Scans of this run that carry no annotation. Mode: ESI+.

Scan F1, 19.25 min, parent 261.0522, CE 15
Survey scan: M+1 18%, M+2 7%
# mz, Abund
59.023, 54
61.995, 59
78.986, 100
102.965, 61
104.944, 56
122.956, 65
203.013, 58
227.928, 53
249.019, 57
250.006, 57

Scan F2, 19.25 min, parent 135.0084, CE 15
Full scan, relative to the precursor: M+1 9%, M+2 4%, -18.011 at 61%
# mz, Abund
52.080, 10
78.985, 9
79.094, 100
81.062, 18
87.014, 7
95.087, 7
97.947, 7
106.994, 14
119.034, 9
125.036, 10

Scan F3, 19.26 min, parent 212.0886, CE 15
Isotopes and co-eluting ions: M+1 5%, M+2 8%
# mz, Abund
78.984, 100
85.919, 19
112.094, 18
122.957, 15
126.047, 56
140.965, 66
159.041, 16
162.086, 48
170.974, 38
176.068, 53

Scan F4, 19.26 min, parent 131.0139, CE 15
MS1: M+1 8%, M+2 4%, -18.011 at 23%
# mz, Abund
128.593, 95
131.013, 100

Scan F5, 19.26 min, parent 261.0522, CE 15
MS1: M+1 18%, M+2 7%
# mz, Abund
79.988, 23
122.955, 100
135.009, 29
138.948, 88
140.963, 49
156.957, 66
162.985, 25
174.984, 24
175.117, 29
190.977, 38

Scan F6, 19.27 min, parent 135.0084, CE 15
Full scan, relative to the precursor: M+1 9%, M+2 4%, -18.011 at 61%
# mz, Abund
65.988, 100
66.021, 3
78.984, 11
79.982, 3
82.969, 4
97.010, 7
107.014, 4
119.982, 4

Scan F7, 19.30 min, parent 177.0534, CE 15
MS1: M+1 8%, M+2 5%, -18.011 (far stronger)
# mz, Abund
78.984, 100
87.026, 18
104.997, 16
105.020, 31
108.995, 18
113.001, 15
116.998, 21
159.042, 20
159.046, 59
160.041, 16

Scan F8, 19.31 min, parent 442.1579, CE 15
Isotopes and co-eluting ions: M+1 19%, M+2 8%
# mz, Abund
78.984, 18
116.998, 10
155.078, 12
159.046, 100
160.048, 39
165.087, 11
168.049, 13
177.053, 19
200.929, 14
336.024, 8

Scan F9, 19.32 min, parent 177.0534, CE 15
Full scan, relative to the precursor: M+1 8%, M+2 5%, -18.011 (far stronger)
# mz, Abund
77.004, 15
78.986, 100
104.999, 30
113.003, 19
118.998, 36
129.036, 16
135.009, 32
150.100, 15
159.045, 63
159.993, 15

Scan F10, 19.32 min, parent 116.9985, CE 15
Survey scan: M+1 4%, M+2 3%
# mz, Abund
79.342, 100

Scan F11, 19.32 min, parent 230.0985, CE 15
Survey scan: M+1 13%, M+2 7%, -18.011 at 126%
# mz, Abund
62.991, 55
116.999, 100
131.011, 43
140.966, 28
159.044, 95
159.071, 30
173.070, 48
174.095, 23
175.094, 35
226.027, 38

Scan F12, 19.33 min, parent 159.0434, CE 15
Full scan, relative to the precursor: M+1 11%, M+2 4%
# mz, Abund
80.910, 87
89.929, 85
90.952, 65
108.124, 100
109.962, 77
116.999, 68
117.954, 65
138.926, 97
143.860, 71
150.001, 100

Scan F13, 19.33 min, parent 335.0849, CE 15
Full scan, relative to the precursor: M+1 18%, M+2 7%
# mz, Abund
122.954, 17
138.948, 100
139.949, 12
140.964, 13
159.043, 13
162.984, 16
164.963, 16
194.974, 13
219.008, 40
261.052, 25

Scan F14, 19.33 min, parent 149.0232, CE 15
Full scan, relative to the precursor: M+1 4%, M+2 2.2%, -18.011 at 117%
# mz, Abund
77.005, 71
93.000, 85
133.102, 71
147.007, 100

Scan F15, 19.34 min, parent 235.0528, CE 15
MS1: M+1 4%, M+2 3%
# mz, Abund
99.967, 14
132.047, 30
132.993, 14
138.947, 100
156.962, 66
159.047, 15
162.089, 11
176.115, 22
176.961, 17
194.973, 17

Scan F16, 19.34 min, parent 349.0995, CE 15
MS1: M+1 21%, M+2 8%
# mz, Abund
77.040, 21
122.953, 50
138.950, 64
162.984, 27
188.999, 36
191.983, 25
200.996, 72
219.008, 100
261.045, 28
261.053, 30

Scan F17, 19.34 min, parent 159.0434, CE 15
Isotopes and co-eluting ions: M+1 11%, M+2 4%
# mz, Abund
88.030, 51
99.025, 74
103.021, 92
111.021, 100
111.026, 67
115.020, 79
129.035, 56
132.012, 71
133.028, 100
140.951, 90

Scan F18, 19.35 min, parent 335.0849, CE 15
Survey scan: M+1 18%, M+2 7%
# mz, Abund
122.954, 32
138.948, 100
156.958, 21
159.045, 17
162.984, 27
164.963, 31
190.978, 25
200.997, 27
219.008, 26
261.052, 39

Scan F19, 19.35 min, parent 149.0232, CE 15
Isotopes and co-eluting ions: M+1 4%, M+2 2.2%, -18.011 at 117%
# mz, Abund
64.993, 40
93.058, 32
119.015, 39
134.003, 100

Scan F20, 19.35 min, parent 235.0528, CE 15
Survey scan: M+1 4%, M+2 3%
# mz, Abund
104.944, 56
110.093, 37
122.957, 38
138.949, 100
162.985, 58
164.965, 47
194.971, 39
195.097, 49
235.050, 57
235.055, 98

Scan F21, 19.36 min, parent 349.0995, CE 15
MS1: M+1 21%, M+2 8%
# mz, Abund
122.954, 87
138.949, 73
140.964, 23
162.984, 73
164.962, 45
190.979, 25
191.981, 24
200.999, 38
219.008, 91
261.050, 100

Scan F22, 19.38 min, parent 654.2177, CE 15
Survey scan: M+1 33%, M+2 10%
# mz, Abund
52.991, 20
159.042, 55
177.053, 100
328.955, 25
352.719, 43
354.821, 40
368.047, 26
471.555, 21
482.572, 23
528.470, 25

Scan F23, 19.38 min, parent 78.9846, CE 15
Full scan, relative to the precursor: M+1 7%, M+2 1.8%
# mz, Abund
52.322, 17
65.924, 100

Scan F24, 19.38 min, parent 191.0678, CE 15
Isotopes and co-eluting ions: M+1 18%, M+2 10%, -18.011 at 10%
# mz, Abund
77.005, 28
78.985, 100
89.005, 77
101.006, 42
111.970, 48
115.022, 57
116.151, 33
116.998, 47
141.006, 51
159.043, 72

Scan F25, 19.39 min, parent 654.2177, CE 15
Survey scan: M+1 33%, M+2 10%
# mz, Abund
159.042, 100
159.047, 48
160.043, 16
161.041, 16
177.054, 80
291.858, 30
293.345, 16
335.083, 20
431.424, 13
462.254, 17

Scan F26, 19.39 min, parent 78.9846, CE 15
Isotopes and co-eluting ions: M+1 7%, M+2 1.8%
# mz, Abund
70.293, 100

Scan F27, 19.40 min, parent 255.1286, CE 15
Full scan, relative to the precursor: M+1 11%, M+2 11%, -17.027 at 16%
# mz, Abund
62.090, 46
80.008, 50
84.940, 42
87.974, 47
97.015, 57
129.967, 48
153.174, 58
157.176, 50
176.069, 49
202.087, 100

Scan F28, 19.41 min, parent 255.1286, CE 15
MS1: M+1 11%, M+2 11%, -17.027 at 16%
# mz, Abund
78.981, 34
108.994, 22
138.949, 100
151.145, 22
156.957, 28
158.062, 46
188.081, 25
193.116, 26
202.082, 37
222.919, 27

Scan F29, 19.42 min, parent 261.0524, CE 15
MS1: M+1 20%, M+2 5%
# mz, Abund
105.947, 83
116.951, 59
122.954, 56
123.110, 54
127.056, 56
133.981, 66
146.991, 52
149.985, 55
180.883, 100
206.222, 53

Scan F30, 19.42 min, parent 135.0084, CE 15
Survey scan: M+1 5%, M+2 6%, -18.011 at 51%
# mz, Abund
52.049, 59
78.982, 49
81.002, 100
107.017, 46

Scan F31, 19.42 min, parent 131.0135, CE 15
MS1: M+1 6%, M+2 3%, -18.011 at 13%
# mz, Abund
66.741, 100
101.004, 40

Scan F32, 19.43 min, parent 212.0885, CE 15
# mz, Abund
82.066, 56
100.076, 100
117.000, 58
131.014, 53
138.956, 56
147.040, 68
147.047, 58
158.061, 58
176.074, 86
195.052, 53

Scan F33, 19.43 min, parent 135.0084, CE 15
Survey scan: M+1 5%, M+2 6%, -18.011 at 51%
# mz, Abund
78.984, 96
93.046, 80
94.065, 67
117.867, 92
135.009, 100

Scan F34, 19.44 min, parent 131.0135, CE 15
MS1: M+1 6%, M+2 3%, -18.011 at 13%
# mz, Abund
50.880, 75
88.306, 100
113.004, 100

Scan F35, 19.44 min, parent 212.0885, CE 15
# mz, Abund
62.991, 33
78.984, 87
89.038, 31
122.953, 39
125.093, 39
140.964, 100
142.960, 97
156.960, 52
159.042, 61
195.969, 47

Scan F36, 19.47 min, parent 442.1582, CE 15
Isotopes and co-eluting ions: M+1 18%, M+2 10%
# mz, Abund
59.949, 65
127.952, 30
131.013, 36
159.042, 100
177.053, 68
212.249, 29
295.144, 34
300.032, 47
300.173, 37
393.974, 29

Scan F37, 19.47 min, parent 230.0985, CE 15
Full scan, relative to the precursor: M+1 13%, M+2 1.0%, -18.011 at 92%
# mz, Abund
77.006, 14
103.019, 25
107.961, 25
131.016, 53
135.005, 20
135.009, 20
159.045, 19
165.154, 100
173.113, 24
213.053, 19

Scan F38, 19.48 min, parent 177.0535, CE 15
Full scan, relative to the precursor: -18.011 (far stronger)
# mz, Abund
78.077, 100
78.983, 6
78.986, 6
97.009, 5
101.006, 5
103.019, 4
112.025, 4
131.016, 5
135.011, 20
159.044, 12

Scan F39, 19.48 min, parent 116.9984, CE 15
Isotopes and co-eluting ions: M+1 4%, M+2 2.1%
# mz, Abund
76.087, 76
104.223, 38
109.942, 100

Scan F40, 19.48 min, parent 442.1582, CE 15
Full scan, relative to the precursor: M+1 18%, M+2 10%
# mz, Abund
116.999, 3
135.007, 20
159.044, 100
160.048, 15
177.055, 8
195.009, 4
261.052, 4
335.083, 4
343.006, 6
442.155, 5

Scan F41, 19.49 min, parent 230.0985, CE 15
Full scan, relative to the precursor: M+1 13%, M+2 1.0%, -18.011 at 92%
# mz, Abund
80.053, 16
85.011, 16
105.000, 17
133.010, 27
133.085, 11
135.012, 18
141.985, 13
159.043, 100
160.047, 16
203.885, 22

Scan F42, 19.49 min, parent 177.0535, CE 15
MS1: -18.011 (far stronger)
# mz, Abund
62.990, 100
78.983, 95
85.010, 55
103.020, 59
107.014, 53
116.999, 67
130.028, 81
133.027, 52
135.008, 58
160.047, 52

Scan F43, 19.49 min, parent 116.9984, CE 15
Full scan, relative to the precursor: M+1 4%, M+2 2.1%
# mz, Abund
86.987, 100

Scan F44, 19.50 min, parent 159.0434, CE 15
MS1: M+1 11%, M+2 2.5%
# mz, Abund
54.968, 50
59.000, 53
63.989, 43
70.019, 41
75.974, 95
101.006, 100
108.038, 41
126.875, 45
139.120, 58
150.173, 69

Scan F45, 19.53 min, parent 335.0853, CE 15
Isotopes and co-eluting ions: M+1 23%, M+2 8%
# mz, Abund
122.955, 32
138.949, 100
156.958, 37
162.983, 25
164.962, 41
190.976, 19
200.993, 22
200.999, 20
219.008, 58
261.052, 65

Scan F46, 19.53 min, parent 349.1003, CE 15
# mz, Abund
81.070, 37
104.945, 37
138.949, 73
146.953, 29
156.959, 30
162.983, 56
190.979, 52
200.997, 34
219.008, 100
261.051, 29

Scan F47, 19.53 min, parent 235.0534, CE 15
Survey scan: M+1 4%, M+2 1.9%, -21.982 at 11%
# mz, Abund
103.022, 42
107.083, 33
131.016, 100
138.933, 40
138.947, 58
138.951, 43
156.960, 37
159.042, 34
168.016, 40
190.099, 46

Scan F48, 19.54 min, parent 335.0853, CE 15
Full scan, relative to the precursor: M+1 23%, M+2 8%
# mz, Abund
122.954, 44
138.949, 100
156.958, 39
159.044, 22
162.983, 19
164.962, 24
190.978, 20
200.998, 24
219.008, 46
261.053, 48

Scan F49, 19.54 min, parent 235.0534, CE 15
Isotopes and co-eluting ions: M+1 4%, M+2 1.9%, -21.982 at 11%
# mz, Abund
120.077, 20
122.952, 21
138.944, 22
138.949, 100
139.950, 34
146.989, 16
156.955, 16
164.116, 48
164.965, 48
202.083, 18

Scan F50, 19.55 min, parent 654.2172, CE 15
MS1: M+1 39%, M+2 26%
# mz, Abund
159.044, 45
177.053, 100
248.013, 21
331.116, 26
367.098, 19
401.723, 21
545.153, 21
568.759, 22
577.831, 32
592.060, 23

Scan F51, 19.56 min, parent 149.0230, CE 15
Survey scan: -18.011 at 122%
# mz, Abund
70.065, 56
78.983, 46
93.999, 77
94.063, 100
119.015, 49
132.046, 51
132.096, 49
133.994, 98

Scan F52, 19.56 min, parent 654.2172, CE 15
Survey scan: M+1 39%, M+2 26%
# mz, Abund
62.990, 32
131.108, 38
159.044, 81
161.044, 29
177.049, 28
177.055, 70
178.052, 53
230.160, 28
584.931, 29
643.702, 100

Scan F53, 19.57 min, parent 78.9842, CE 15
# mz, Abund
66.737, 100

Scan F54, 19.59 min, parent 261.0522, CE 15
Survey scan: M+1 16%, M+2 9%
# mz, Abund
56.987, 67
71.106, 61
81.921, 67
130.151, 71
135.003, 71
138.948, 100
179.173, 84
205.894, 62
224.979, 70
233.170, 77

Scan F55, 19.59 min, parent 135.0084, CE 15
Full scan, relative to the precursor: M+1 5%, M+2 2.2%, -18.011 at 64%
# mz, Abund
52.910, 72
54.113, 85
62.136, 90
81.313, 80
96.268, 44
127.523, 100

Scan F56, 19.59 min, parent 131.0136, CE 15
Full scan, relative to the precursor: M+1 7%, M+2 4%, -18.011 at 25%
# mz, Abund
76.077, 78
85.411, 100

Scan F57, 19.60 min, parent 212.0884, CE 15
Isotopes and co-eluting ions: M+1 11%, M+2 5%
# mz, Abund
74.063, 38
78.985, 40
97.074, 36
106.978, 60
118.051, 36
136.010, 52
140.963, 100
156.957, 62
158.059, 48
197.070, 44

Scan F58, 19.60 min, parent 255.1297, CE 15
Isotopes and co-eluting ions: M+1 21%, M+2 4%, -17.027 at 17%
# mz, Abund
100.074, 46
104.942, 22
118.037, 27
138.948, 91
156.078, 35
156.958, 45
169.142, 21
202.086, 30
216.992, 21
238.104, 100

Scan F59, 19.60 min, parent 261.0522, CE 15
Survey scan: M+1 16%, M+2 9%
# mz, Abund
102.986, 41
122.933, 36
130.074, 35
132.991, 40
138.950, 100
139.950, 40
146.994, 53
164.964, 63
172.968, 55
193.031, 34

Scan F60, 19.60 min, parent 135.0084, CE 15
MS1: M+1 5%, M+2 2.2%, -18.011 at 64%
# mz, Abund
104.999, 100

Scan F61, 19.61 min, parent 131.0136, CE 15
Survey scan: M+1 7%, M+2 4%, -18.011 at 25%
# mz, Abund
62.990, 45
93.002, 100

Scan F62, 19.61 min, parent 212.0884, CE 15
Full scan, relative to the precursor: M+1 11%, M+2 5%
# mz, Abund
78.985, 100
97.010, 57
124.074, 63
124.086, 61
132.045, 80
138.950, 87
140.965, 83
171.087, 83
176.048, 93
190.785, 59

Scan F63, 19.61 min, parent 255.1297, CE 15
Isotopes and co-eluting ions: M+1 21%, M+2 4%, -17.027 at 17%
# mz, Abund
138.949, 93
139.950, 30
140.965, 41
153.114, 31
154.089, 40
156.959, 48
162.981, 33
202.086, 46
203.083, 29
238.105, 100

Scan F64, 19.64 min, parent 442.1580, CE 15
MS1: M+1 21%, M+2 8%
# mz, Abund
78.984, 23
81.102, 19
159.044, 100
177.055, 25
190.164, 24
258.205, 20
271.872, 18
310.126, 29
385.837, 22
422.246, 38

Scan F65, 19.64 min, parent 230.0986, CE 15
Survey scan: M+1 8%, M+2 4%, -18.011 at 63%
# mz, Abund
80.965, 60
116.999, 100
131.015, 77
133.026, 70
135.007, 65
138.983, 67
154.200, 56
154.963, 77
170.972, 98
213.117, 58

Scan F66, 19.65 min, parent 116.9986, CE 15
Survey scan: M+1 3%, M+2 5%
# mz, Abund
52.897, 11
55.614, 11
60.878, 19
76.020, 100
83.413, 11

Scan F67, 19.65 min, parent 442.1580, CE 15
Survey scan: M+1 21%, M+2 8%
# mz, Abund
121.075, 13
131.012, 16
131.017, 19
135.009, 18
158.973, 28
159.043, 100
160.048, 23
336.086, 11
379.854, 12
413.129, 10

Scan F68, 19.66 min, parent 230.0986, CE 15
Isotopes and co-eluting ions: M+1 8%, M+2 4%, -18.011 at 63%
# mz, Abund
78.981, 31
103.021, 69
116.021, 42
129.033, 52
131.012, 43
141.031, 26
150.075, 78
159.045, 100
168.994, 26
214.094, 52

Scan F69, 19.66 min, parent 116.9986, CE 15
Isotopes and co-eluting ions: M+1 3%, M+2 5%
# mz, Abund
65.472, 57
93.346, 100
114.525, 93

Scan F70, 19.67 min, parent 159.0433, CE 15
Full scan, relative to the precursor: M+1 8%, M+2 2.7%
# mz, Abund
64.046, 71
81.967, 45
82.917, 72
85.919, 59
102.089, 51
115.910, 55
116.997, 100
130.100, 45
146.138, 50
159.045, 96

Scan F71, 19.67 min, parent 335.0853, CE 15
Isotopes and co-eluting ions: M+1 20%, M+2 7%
# mz, Abund
122.954, 44
138.949, 100
156.958, 32
159.044, 29
164.963, 45
190.977, 23
200.998, 35
202.976, 22
219.007, 50
261.051, 45

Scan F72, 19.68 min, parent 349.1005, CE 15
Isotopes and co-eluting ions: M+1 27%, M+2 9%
# mz, Abund
79.057, 19
122.954, 33
138.949, 100
140.964, 30
162.984, 44
190.979, 21
200.999, 36
219.007, 74
261.050, 46
262.048, 22

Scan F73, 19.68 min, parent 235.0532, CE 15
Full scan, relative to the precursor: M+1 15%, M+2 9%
# mz, Abund
79.055, 10
138.950, 100
139.949, 14
156.957, 16
156.964, 14
157.958, 8
162.988, 8
166.944, 13
190.977, 18
194.970, 18

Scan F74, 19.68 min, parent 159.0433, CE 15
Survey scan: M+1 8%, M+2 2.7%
# mz, Abund
60.073, 56
87.025, 51
92.997, 41
101.003, 59
103.022, 100
113.003, 41
115.022, 59
118.036, 32
119.987, 32
129.036, 67

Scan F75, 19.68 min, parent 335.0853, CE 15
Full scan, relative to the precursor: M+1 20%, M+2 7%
# mz, Abund
122.955, 48
138.948, 100
156.959, 25
159.044, 14
162.985, 21
164.963, 39
190.976, 23
194.973, 15
219.008, 62
261.052, 48

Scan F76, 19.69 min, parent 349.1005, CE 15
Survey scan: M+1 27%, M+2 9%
# mz, Abund
104.948, 26
122.954, 63
134.955, 24
138.948, 100
162.983, 66
164.962, 28
190.976, 29
200.998, 36
219.007, 77
261.052, 60

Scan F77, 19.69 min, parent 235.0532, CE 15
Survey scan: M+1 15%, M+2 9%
# mz, Abund
78.983, 21
81.070, 20
103.020, 17
112.100, 39
122.959, 13
122.977, 21
138.949, 100
156.957, 34
156.962, 17
194.973, 37

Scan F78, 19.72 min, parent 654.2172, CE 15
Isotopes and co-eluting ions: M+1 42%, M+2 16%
# mz, Abund
98.943, 19
133.027, 24
135.010, 42
136.009, 21
159.043, 100
160.046, 17
286.085, 13
399.178, 16
482.411, 23
518.064, 13

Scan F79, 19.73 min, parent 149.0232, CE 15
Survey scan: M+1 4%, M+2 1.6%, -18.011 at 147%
# mz, Abund
77.008, 37
89.003, 24
92.998, 23
107.060, 100
132.098, 27
135.052, 71

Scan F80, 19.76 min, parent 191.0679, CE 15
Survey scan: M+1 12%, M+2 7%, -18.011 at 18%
# mz, Abund
77.005, 100
78.005, 52
78.984, 60
92.998, 44
103.019, 77
113.042, 64
115.019, 81
119.015, 44
166.060, 66
174.144, 83

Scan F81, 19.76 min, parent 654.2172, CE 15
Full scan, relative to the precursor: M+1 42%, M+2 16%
# mz, Abund
113.003, 7
135.007, 25
137.004, 12
150.838, 11
153.818, 16
159.045, 100
177.049, 20
177.055, 50
225.124, 6
335.086, 6

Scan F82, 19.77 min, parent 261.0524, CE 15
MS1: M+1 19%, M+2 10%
# mz, Abund
78.984, 62
87.000, 92
107.058, 62
138.948, 100
143.039, 66
156.825, 75
177.933, 62
192.863, 58
244.779, 59
250.006, 87

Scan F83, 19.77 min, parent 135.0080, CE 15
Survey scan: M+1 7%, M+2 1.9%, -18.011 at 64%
# mz, Abund
78.985, 45
90.907, 41
93.969, 41
97.707, 100
106.441, 62
106.692, 36
123.251, 74
123.818, 46

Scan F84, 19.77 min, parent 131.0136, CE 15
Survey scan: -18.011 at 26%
# mz, Abund
103.020, 100
105.000, 99
115.019, 63
123.533, 59

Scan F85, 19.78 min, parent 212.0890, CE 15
# mz, Abund
78.985, 43
117.000, 100
122.955, 43
123.092, 94
133.008, 74
140.971, 67
159.044, 44
168.134, 70
178.068, 54
196.068, 44

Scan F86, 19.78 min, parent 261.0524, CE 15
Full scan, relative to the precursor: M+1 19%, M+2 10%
# mz, Abund
78.985, 68
79.058, 43
122.953, 76
138.952, 47
149.974, 91
156.961, 62
157.905, 72
160.082, 49
190.978, 100
203.044, 44

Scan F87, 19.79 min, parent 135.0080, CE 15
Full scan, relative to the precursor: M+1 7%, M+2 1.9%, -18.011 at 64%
# mz, Abund
79.053, 100

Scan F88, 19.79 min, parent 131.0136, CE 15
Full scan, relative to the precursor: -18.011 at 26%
# mz, Abund
113.001, 64
119.983, 100

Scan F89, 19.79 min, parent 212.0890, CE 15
# mz, Abund
78.984, 73
114.110, 26
126.101, 61
131.931, 50
140.967, 100
150.100, 26
152.965, 31
158.063, 29
176.071, 84
196.108, 41

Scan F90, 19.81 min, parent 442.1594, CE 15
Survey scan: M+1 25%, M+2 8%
# mz, Abund
131.012, 14
143.108, 16
148.190, 17
159.043, 100
338.782, 14
360.896, 16
390.002, 14
398.772, 16
413.999, 14
423.798, 15

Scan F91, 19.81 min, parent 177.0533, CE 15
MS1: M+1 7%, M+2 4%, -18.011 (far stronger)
# mz, Abund
62.988, 30
78.983, 62
87.025, 34
103.019, 34
111.024, 43
116.997, 38
129.033, 49
131.014, 66
131.082, 29
159.042, 100

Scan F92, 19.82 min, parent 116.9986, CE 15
# mz, Abund
59.319, 100

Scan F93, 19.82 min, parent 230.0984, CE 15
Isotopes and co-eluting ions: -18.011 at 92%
# mz, Abund
91.965, 13
113.005, 22
135.010, 41
136.959, 27
156.957, 18
159.044, 100
161.023, 18
161.048, 25
177.110, 19
218.076, 13

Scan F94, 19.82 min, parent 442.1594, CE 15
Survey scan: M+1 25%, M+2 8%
# mz, Abund
87.028, 15
113.005, 19
132.099, 14
135.007, 14
159.044, 100
160.048, 26
161.041, 9
178.056, 9
182.055, 11
234.913, 18

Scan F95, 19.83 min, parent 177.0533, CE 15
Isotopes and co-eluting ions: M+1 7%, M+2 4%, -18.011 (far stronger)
# mz, Abund
62.990, 25
78.981, 34
78.985, 71
80.978, 21
86.990, 19
89.003, 21
104.999, 60
116.999, 94
119.017, 33
159.042, 100

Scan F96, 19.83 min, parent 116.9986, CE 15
# mz, Abund
67.367, 66
75.409, 34
101.005, 100

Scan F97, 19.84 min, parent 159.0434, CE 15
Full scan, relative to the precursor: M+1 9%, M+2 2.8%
# mz, Abund
57.976, 54
75.061, 98
76.919, 45
79.960, 47
85.892, 41
115.963, 73
117.017, 46
133.056, 54
137.956, 100
159.044, 61

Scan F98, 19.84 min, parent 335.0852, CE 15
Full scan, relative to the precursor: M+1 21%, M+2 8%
# mz, Abund
122.955, 16
138.949, 100
140.964, 20
156.959, 39
159.044, 23
162.984, 16
164.964, 22
190.978, 18
219.009, 35
261.052, 46

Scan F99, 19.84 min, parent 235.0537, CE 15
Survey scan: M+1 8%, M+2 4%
# mz, Abund
78.985, 14
104.999, 15
113.129, 28
122.957, 24
135.091, 27
138.944, 23
138.949, 100
146.990, 13
186.987, 20
220.237, 16

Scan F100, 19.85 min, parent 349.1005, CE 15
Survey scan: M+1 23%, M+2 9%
# mz, Abund
122.953, 55
138.948, 100
140.964, 35
162.984, 50
164.966, 40
190.980, 59
201.000, 49
219.010, 30
261.052, 52
262.051, 34

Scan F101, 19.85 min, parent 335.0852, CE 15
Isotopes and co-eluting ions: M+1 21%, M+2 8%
# mz, Abund
81.070, 17
122.955, 34
138.949, 100
156.959, 19
159.043, 26
162.984, 26
190.977, 29
202.978, 18
219.008, 71
261.052, 58

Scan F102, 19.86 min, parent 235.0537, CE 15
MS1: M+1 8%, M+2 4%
# mz, Abund
120.940, 45
126.994, 22
134.023, 21
137.080, 24
138.100, 24
138.948, 100
139.947, 47
156.957, 23
217.094, 41
219.009, 60

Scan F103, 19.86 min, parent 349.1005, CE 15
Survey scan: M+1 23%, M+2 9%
# mz, Abund
122.954, 48
138.949, 92
139.947, 28
156.961, 41
162.983, 28
164.963, 37
190.979, 33
219.008, 100
220.998, 24
261.053, 61

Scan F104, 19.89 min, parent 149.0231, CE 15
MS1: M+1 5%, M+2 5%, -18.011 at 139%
# mz, Abund
86.100, 51
88.076, 31
92.998, 24
94.064, 20
120.077, 24
124.093, 17
126.837, 39
137.134, 18
149.023, 100

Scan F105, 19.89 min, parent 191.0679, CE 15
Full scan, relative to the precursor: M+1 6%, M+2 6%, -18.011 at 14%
# mz, Abund
87.023, 25
104.021, 21
107.057, 100
115.019, 46
116.017, 19
116.997, 20
124.087, 26
131.014, 31
133.029, 24
159.044, 67

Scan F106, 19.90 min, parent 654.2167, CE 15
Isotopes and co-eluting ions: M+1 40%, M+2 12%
# mz, Abund
155.923, 31
159.044, 100
177.054, 99
179.052, 15
332.304, 18
369.943, 20
439.369, 18
516.463, 14
524.029, 30
543.178, 24

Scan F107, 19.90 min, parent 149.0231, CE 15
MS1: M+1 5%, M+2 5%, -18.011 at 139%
# mz, Abund
53.252, 54
64.986, 22
77.006, 100
77.287, 67
88.074, 32
96.472, 30
98.678, 26

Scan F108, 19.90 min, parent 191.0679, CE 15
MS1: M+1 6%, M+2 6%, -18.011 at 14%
# mz, Abund
61.057, 35
71.048, 36
77.005, 59
80.982, 49
103.021, 79
132.050, 70
133.029, 69
142.034, 73
158.021, 41
159.043, 100

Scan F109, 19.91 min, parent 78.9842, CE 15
# mz, Abund
52.770, 76
54.982, 96
61.111, 96
62.800, 74
63.995, 75
67.018, 81
69.888, 100
70.209, 92
71.194, 96
77.468, 90

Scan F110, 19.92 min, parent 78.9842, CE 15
# mz, Abund
53.835, 52
57.787, 100
61.448, 50
74.098, 67

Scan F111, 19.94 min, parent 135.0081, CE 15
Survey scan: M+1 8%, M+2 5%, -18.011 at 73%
# mz, Abund
60.368, 9
68.112, 5
74.135, 8
77.693, 5
89.666, 6
110.269, 100
112.290, 7
121.866, 4

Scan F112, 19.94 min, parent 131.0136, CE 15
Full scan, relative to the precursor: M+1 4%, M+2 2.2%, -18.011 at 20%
# mz, Abund
100.029, 79
102.253, 100
113.162, 48

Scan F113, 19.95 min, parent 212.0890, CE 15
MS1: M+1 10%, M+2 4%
# mz, Abund
113.005, 76
121.934, 34
133.022, 61
133.069, 31
138.949, 100
138.983, 46
140.963, 37
152.111, 36
176.070, 41
194.980, 56

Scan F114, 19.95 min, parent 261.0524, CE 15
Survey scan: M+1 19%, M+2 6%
# mz, Abund
122.955, 55
132.993, 24
135.007, 44
138.948, 100
140.948, 25
140.963, 21
162.834, 19
200.994, 21
219.008, 46
232.080, 15

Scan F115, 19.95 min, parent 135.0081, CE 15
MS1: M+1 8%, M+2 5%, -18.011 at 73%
# mz, Abund
62.991, 100
74.134, 89

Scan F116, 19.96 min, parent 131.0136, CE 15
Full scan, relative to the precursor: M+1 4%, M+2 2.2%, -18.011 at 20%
# mz, Abund
73.944, 95
113.003, 100

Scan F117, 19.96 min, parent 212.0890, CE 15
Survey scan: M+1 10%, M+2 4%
# mz, Abund
110.088, 68
121.013, 54
136.010, 100
154.118, 54
167.953, 83
168.108, 59
173.105, 68
176.065, 78
180.143, 54
187.855, 78

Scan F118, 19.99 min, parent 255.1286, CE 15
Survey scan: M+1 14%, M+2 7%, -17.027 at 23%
# mz, Abund
138.948, 63
139.948, 100
140.943, 31
158.062, 29
159.043, 41
159.064, 23
177.069, 26
202.086, 41
229.089, 23
238.098, 43

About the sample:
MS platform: Waters SYNAPT G2-S
